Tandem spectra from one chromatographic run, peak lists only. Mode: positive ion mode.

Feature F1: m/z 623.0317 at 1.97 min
abundant [>40%]: 540.003,623.033. less abundant [10-40%]: 477.984,558.014,393.960,475.987,455.981,415.964,413.967,541.006,331.940. low abundance [<10%]: 351.947,457.976,289.927,559.020,478.983,333.936,395.958.

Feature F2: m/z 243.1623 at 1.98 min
abundant [>40%]: 102.050,123.079. less abundant [10-40%]: 128.073,95.045,103.051,95.006. low abundance [<10%]: 84.038,81.024,138.056,136.917,121.061,123.041,135.082,149.026,98.015.

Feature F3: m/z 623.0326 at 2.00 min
abundant [>40%]: 623.032,540.003. less abundant [10-40%]: 477.983,558.015,475.987,393.961,455.980,413.968,415.965,541.006. low abundance [<10%]: 331.941,289.927,351.948,457.978,395.957,353.942.

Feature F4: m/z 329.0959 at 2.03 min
abundant [>40%]: 123.042,110.032,253.092. less abundant [10-40%]: 329.098,98.943,122.034,144.014,177.084,221.112,281.090,139.065,170.046,137.047,191.102,167.062,124.048,104.995. low abundance [<10%]: 316.077,114.982,249.113,109.025,106.025,219.103,86.997,165.060,178.090,191.044,221.076.

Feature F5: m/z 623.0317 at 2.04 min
abundant [>40%]: 623.032,540.004. less abundant [10-40%]: 477.984,558.015,393.960,475.988,455.981,413.969,415.964,541.005,331.939. low abundance [<10%]: 351.948,457.977,289.926,373.953,353.942,395.957,478.981.

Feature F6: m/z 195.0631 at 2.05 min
abundant [>40%]: 138.031. less abundant [10-40%]: 150.935,110.031,168.948,195.063,105.005,107.010,105.029,139.032. low abundance [<10%]: 133.065,123.006,83.014,93.025,90.904,79.009,122.057,76.992,179.078,72.891,132.921,148.045,95.006,148.941,177.024,102.908,121.029,174.951,115.014.

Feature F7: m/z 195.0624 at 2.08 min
abundant [>40%]: 138.031. less abundant [10-40%]: 150.936,110.032,195.062,139.033. low abundance [<10%]: 132.922,123.005,123.043,91.010,105.029,105.003,72.889,133.066,95.004,167.046,76.991,134.061,108.049,67.885,83.016,148.042,103.015,137.062,122.026.

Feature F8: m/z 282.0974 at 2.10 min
abundant [>40%]: 123.042,124.049,110.032. less abundant [10-40%]: 253.091,221.116,137.047. low abundance [<10%]: 144.014,139.064,147.058,125.053,204.087,122.034,89.016.

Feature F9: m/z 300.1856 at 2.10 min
abundant [>40%]: 89.016,110.032,123.042,133.051. less abundant [10-40%]: 253.090,281.090,124.050,144.012,223.078,122.034,87.000,194.068. low abundance [<10%]: 109.023,159.086,137.049,283.160,251.072,125.054,169.024,109.061,187.080,82.006,131.050,130.029,181.071,221.120,146.025,158.013.

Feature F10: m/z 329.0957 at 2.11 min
abundant [>40%]: 123.042,110.031. less abundant [10-40%]: 122.035,253.091,329.096,137.047,124.049,219.099,191.103,221.117,144.014,139.064,98.943. low abundance [<10%]: 222.120,174.074,281.086,87.000,149.048,148.052,231.102,170.046,121.062,235.094,160.055,205.096,119.048,204.085,223.074.

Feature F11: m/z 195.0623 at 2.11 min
abundant [>40%]: 138.031. less abundant [10-40%]: 110.031,195.061,150.937,83.014,132.924. low abundance [<10%]: 123.007,91.011,95.007,105.029,139.032,148.040,155.941,105.004,107.010.

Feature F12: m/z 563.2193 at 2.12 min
abundant [>40%]: 124.050,123.042. less abundant [10-40%]: 110.032,264.083,221.118,283.103,563.228,253.093,249.114,263.078,254.099,282.097,137.048,122.034. low abundance [<10%]: 233.065,442.152,545.207,125.051,265.095,251.107,144.016,255.089,284.107,561.249,167.064,133.051,295.092,121.062.

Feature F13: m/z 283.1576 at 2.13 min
abundant [>40%]: 123.042,124.049,110.031. less abundant [10-40%]: 144.014,253.091,137.046. low abundance [<10%]: 221.116,204.088,122.035,82.007.

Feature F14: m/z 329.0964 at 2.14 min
abundant [>40%]: 123.042,122.033. less abundant [10-40%]: 253.092,110.032,329.097,124.049,221.115,191.103,137.048,139.064,144.013,281.089. low abundance [<10%]: 167.065,177.084,86.999,114.983,98.942,219.101,148.053,204.086,89.017,160.056,174.073,249.114,254.097,149.058,149.025,178.094.

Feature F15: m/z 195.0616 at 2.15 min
abundant [>40%]: 138.031. less abundant [10-40%]: 195.061,110.032,123.006. low abundance [<10%]: 139.035,150.936,83.015,105.031,108.999.

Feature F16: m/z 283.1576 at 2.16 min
abundant [>40%]: 123.042,124.049,110.031. less abundant [10-40%]: 137.047,253.092,144.014. low abundance [<10%]: 89.015,221.118,204.087,122.033,82.008.

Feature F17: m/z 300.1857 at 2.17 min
abundant [>40%]: 89.016,133.051. less abundant [10-40%]: 123.042,177.084. low abundance [<10%]: 110.032,283.156,124.048,195.097,253.092.

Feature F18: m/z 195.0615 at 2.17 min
abundant [>40%]: 138.031. less abundant [10-40%]: 195.061,110.032,123.005. low abundance [<10%]: 139.035.

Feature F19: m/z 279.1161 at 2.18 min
abundant [>40%]: 147.058,123.041. less abundant [10-40%]: 110.031,124.049,148.061. low abundance [<10%]: 144.014,137.048,122.033,192.032.

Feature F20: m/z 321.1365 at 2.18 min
abundant [>40%]: 319.122,303.125. less abundant [10-40%]: 261.111,321.136,319.156,170.051. low abundance [<10%]: 304.131,122.027,123.040,262.114,128.034,158.049.

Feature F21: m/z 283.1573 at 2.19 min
abundant [>40%]: 123.042,124.049,110.031. less abundant [10-40%]: 144.014. low abundance [<10%]: 137.047,253.091,221.115,204.088,281.090,122.034,82.008,223.077,139.062,89.016,125.053.

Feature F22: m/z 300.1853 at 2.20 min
abundant [>40%]: 89.015,110.032,123.042,133.052,124.049,122.033,281.090,144.013. less abundant [10-40%]: 137.049,139.062,165.046,177.081,283.160,161.065,253.086,155.051,284.142,167.059,135.080,202.096,221.120,266.117,151.041. low abundance [<10%]: 282.157,223.084,220.097,121.063,125.053.

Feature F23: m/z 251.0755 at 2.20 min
abundant [>40%]: 210.045,251.077,220.053,179.022. less abundant [10-40%]: 192.032,211.046,183.027. low abundance [<10%]: 221.058,152.008,165.018,234.048,123.080,219.048,178.018,135.034,150.062,123.042.

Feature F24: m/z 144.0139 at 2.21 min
abundant [>40%]: 112.990. less abundant [10-40%]: 111.982,144.014,126.000. low abundance [<10%]: 113.992,114.986.

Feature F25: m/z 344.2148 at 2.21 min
abundant [>40%]: 89.015,342.140,133.050. less abundant [10-40%]: 197.078,123.041,86.999,177.083,122.033,138.055,136.040. low abundance [<10%]: 110.032,137.061,326.149,167.062,144.012,166.058,279.107,327.188,153.060,147.048,163.084,207.093,124.047,202.066,174.062,173.040,255.090,134.055.

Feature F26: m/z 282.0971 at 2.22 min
abundant [>40%]: 123.042,124.049,110.032. less abundant [10-40%]: 253.091,221.115,137.048. low abundance [<10%]: 204.087,144.014,223.077,122.034,125.053.

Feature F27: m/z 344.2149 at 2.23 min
abundant [>40%]: 89.016,342.140,133.051. less abundant [10-40%]: 197.079,122.034,177.084,123.042,138.056,87.000,167.062,145.067. low abundance [<10%]: 136.039,134.050,327.185,282.116,198.086,90.019,124.048,178.060,135.047,95.007,201.098,165.051,131.036,160.049,144.013,180.071,225.088.

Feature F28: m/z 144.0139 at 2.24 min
abundant [>40%]: 112.990. less abundant [10-40%]: 111.982,144.014,126.000. low abundance [<10%]: 113.992.

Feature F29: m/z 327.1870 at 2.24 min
abundant [>40%]: 87.000,89.016. less abundant [10-40%]: 133.050,123.042,110.032,122.033,135.046,131.034,124.049,281.087,97.022,325.151,164.064,175.067,164.039,325.202. low abundance [<10%]: 179.041,105.029,177.090,195.110,137.050,325.103,146.046,189.065,173.067,203.077,159.081,139.063.

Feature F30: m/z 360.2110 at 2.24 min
abundant [>40%]: 86.999,102.998,305.141,89.016. less abundant [10-40%]: 133.049,131.033,170.051,113.020,345.137,123.041,175.066,124.048,122.034,177.082,358.185. low abundance [<10%]: 129.056,85.018,195.093,147.057,128.033,193.078,207.088,158.051,281.090,344.158,157.053,163.066,104.003.

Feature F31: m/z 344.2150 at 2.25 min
abundant [>40%]: 133.050,89.016,342.141. less abundant [10-40%]: 197.078,177.083,138.056,327.188,86.998. low abundance [<10%]: 167.064,123.041,283.155,261.112,90.019,110.030,102.997,180.074,122.033,136.039,107.029,107.044.

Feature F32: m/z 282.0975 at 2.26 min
abundant [>40%]: 123.042,124.049,110.031. less abundant [10-40%]: 253.091,221.116,137.047. low abundance [<10%]: 204.087,139.063,144.014,122.032,280.076,223.078.

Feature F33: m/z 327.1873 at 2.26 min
abundant [>40%]: 89.016,133.050. less abundant [10-40%]: 87.001,164.063,164.040,123.042,177.083,98.942,325.204,191.056,147.050,110.032,136.042,159.087,149.062,325.155,139.040,195.108,135.045,105.029,122.032,137.043. low abundance [<10%]: 120.043,157.071,106.023,161.104,125.024,109.025.

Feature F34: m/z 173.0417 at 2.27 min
abundant [>40%]: 155.028. less abundant [10-40%]: 104.008,128.013,173.042,156.032. low abundance [<10%]: 145.043.

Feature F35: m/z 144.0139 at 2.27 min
abundant [>40%]: 112.990. less abundant [10-40%]: 111.982,144.014,126.000. low abundance [<10%]: 113.994,114.988.

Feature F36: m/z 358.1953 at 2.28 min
abundant [>40%]: 102.998,133.050. less abundant [10-40%]: 89.015,86.999,131.034,175.067,123.043,122.034. low abundance [<10%]: 147.032,167.062,103.034,110.031,85.019,177.082,207.097,163.067,124.050,139.063,134.051,104.003,237.113.

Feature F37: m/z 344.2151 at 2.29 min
abundant [>40%]: 89.016,133.050. less abundant [10-40%]: 342.139,177.084,197.080. low abundance [<10%]: 327.187,87.000,138.056,167.063,90.020,107.030.

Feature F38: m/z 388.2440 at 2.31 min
abundant [>40%]: 386.169,89.016,133.051. less abundant [10-40%]: 177.084,123.041,86.999. low abundance [<10%]: 371.218,134.055,122.033,282.094,137.061,107.029,221.114,110.031,151.042,178.088.

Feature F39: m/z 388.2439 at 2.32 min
abundant [>40%]: 133.050,89.016,386.169. less abundant [10-40%]: 177.084. low abundance [<10%]: 371.217,123.041,87.000,122.034,134.054,259.095,90.020,221.114,283.158.

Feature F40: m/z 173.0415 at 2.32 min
abundant [>40%]: 155.028,104.008. less abundant [10-40%]: 128.013,173.042,156.032,145.042. low abundance [<10%]: 95.007.

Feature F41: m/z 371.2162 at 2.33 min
abundant [>40%]: 89.016,133.051. less abundant [10-40%]: 177.083. low abundance [<10%]: 86.999,144.014,202.083,122.033,134.050,160.011,123.042,128.017,369.184,81.024,99.038,105.029.

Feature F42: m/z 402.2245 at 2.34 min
abundant [>40%]: 102.998,133.050,89.016. less abundant [10-40%]: 87.000,177.084,131.034,175.067. low abundance [<10%]: 147.032,103.034,123.042,104.001,235.096,163.066.

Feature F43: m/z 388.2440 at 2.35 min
abundant [>40%]: 386.169,89.016,133.050. less abundant [10-40%]: 177.083,123.041. low abundance [<10%]: 281.088,134.052,124.049,102.998,110.031,173.043,253.092,122.034,86.999,282.096,371.216,202.080,145.069,135.047,326.140,111.039,163.046,283.088,90.020,149.064,254.091.

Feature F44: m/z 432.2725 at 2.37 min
abundant [>40%]: 133.050,89.016. less abundant [10-40%]: 177.083. low abundance [<10%]: 415.245,122.034,134.054,86.999,131.034,430.197.

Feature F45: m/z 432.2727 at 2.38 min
abundant [>40%]: 133.050,89.016. less abundant [10-40%]: 177.084,122.034. low abundance [<10%]: 102.998,86.999,430.196,134.054,415.245,123.042,131.034,221.117.

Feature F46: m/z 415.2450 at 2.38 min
abundant [>40%]: 89.016,133.050,202.082. less abundant [10-40%]: 122.033,123.041,110.032,81.024,145.015,99.001,124.051,134.055,102.998,216.098,173.042,165.060,253.091,135.046,413.193,99.040,343.078,267.055,177.083,87.000. low abundance [<10%]: 157.068,95.006,281.092,123.080,146.042.

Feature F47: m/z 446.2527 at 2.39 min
abundant [>40%]: 102.998,133.050,89.016. less abundant [10-40%]: 86.999,177.083,147.031,175.067,131.035. low abundance [<10%]: 122.033,104.002,134.054,207.098,123.041,281.089,163.066,235.096,103.036,253.094.

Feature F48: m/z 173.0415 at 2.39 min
abundant [>40%]: 155.028. less abundant [10-40%]: 104.009,128.013,173.042,156.031. low abundance [<10%]: 145.043.

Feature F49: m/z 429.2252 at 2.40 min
abundant [>40%]: 102.998,89.015,133.052,122.034,123.041. less abundant [10-40%]: 409.215,86.999,429.223,216.102,303.125,173.042,170.050,159.036,95.042,124.047,135.045,427.220,125.022,110.030,400.186,410.218,99.001,109.026,131.035,157.068,221.101,202.088,144.031.

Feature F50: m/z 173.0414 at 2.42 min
abundant [>40%]: 155.028. less abundant [10-40%]: 104.009,128.013,173.041,156.032. low abundance [<10%]: 145.042,129.015,105.008.

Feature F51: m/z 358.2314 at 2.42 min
abundant [>40%]: 273.105,123.043,103.034,162.024,255.091,301.103,89.016,356.206. less abundant [10-40%]: 133.050,283.091,110.031,135.046,151.042,202.083,171.084,227.094,122.034,132.030,148.080,147.071,107.047,213.075,119.046,340.198,137.062,145.015,199.059,124.045.

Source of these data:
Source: Pseudo-nitzschia multistriata
Acquired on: impact HD
Material: culture supernatant (exometabolome)
Extract: methanol; C18 solid phase extraction
Title: Pseudo-nitzschia multistriata
Keywords: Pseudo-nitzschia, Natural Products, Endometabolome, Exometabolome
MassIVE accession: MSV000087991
